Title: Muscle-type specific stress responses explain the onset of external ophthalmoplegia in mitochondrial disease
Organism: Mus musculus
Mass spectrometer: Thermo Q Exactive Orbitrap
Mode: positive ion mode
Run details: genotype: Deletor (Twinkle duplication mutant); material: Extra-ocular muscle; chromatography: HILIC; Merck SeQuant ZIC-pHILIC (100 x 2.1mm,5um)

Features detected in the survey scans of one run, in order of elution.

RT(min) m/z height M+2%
11.37 136.062 4.7e5 -
11.37 68.050 3.2e5 -
11.37 74.024 3.0e5 -
11.37 80.049 2.9e5 -
11.37 187.012 2.4e5 -
11.37 111.092 1.8e5 -
11.39 69.034 1.5e6 -
11.39 60.045 9.9e5 -
11.39 275.053 9.8e5 -
11.39 664.171 3.8e5 -
11.39 62.230 3.7e5 -
11.39 202.989 3.3e5 -
11.39 320.074 2.2e5 -
11.39 356.087 1.8e5 -
11.41 278.064 1.3e6 -
11.41 345.035 1.0e6 -
11.41 306.058 8.3e5 -
11.41 140.011 8.0e5 -
11.41 276.084 5.7e5 -
11.41 195.003 5.6e5 -
11.41 225.131 4.7e5 -
11.41 378.071 4.5e5 -
11.41 264.040 3.0e5 -
11.41 348.070 2.3e5 -
11.41 364.064 1.4e5 -
11.43 98.984 2.1e6 -
11.43 276.119 1.6e6 -
11.43 190.047 1.3e6 -
11.43 231.098 1.1e6 -
11.43 104.068 6.4e5 -
11.43 100.076 3.9e5 -
11.43 150.076 3.2e5 -
11.43 214.048 2.9e5 -
11.43 336.140 2.1e5 -
11.43 112.051 2.1e5 -
11.43 115.070 1.7e5 -
11.43 335.064 1.6e5 -
11.43 184.181 1.4e5 -
11.43 119.082 1.2e5 -
11.45 248.053 1.1e6 -
11.45 132.102 6.9e5 -
11.45 249.063 4.6e5 -
11.45 515.137 3.2e5 -
11.45 497.057 2.1e5 -
11.45 218.079 2.0e5 -
11.45 73.065 1.5e5 -
11.45 127.087 1.3e5 -
11.45 258.118 1.2e5 -
11.45 115.039 1.2e5 -
11.45 430.086 9.4e4 -
11.45 67.029 9.1e4 -
11.47 325.043 1.4e6 -
11.47 608.089 1.3e6 -
11.47 625.115 5.7e5 -
11.47 284.053 5.6e5 -
11.47 116.011 4.9e5 -
11.47 100.112 3.7e5 -
11.47 336.069 2.7e5 -
11.47 276.167 2.4e5 -
11.47 202.107 2.3e5 -
11.47 228.196 2.2e5 -
11.47 476.161 1.5e5 -
11.47 180.102 1.5e5 -
11.47 250.999 1.2e5 -
11.49 205.082 9.2e5 -
11.49 70.065 4.7e5 -
11.49 302.064 4.0e5 -
11.49 117.066 2.7e5 -
11.49 164.092 2.6e5 -
11.49 315.059 2.4e5 -
11.49 446.187 2.3e5 -
11.49 97.028 2.0e5 -
11.49 400.075 1.5e5 -
11.49 203.114 1.4e5 -
11.49 56.013 1.3e5 -
11.49 173.081 1.2e5 -
11.49 232.037 1.0e5 -
11.51 170.092 1.7e6 -
11.51 102.128 1.3e6 -
11.51 190.107 7.9e5 -
11.51 166.086 2.4e5 -
11.51 342.070 2.1e5 -
11.51 300.084 2.0e5 -
11.51 384.057 1.4e5 -
11.51 180.062 1.4e5 -
11.51 194.033 1.1e5 -
11.52 448.166 5.1e5 -
11.52 190.071 2.7e5 -
11.52 195.006 2.3e5 -
11.52 195.017 2.1e5 -
11.52 176.961 1.7e5 -
11.52 615.154 1.6e5 -
11.52 423.079 1.4e5 -
11.52 213.041 1.4e5 -
11.52 133.050 1.2e5 -
11.52 247.048 1.1e5 -
11.52 151.087 9.6e4 -
11.52 375.198 8.4e4 -
11.54 194.085 2.1e6 -
11.54 418.155 1.1e6 13
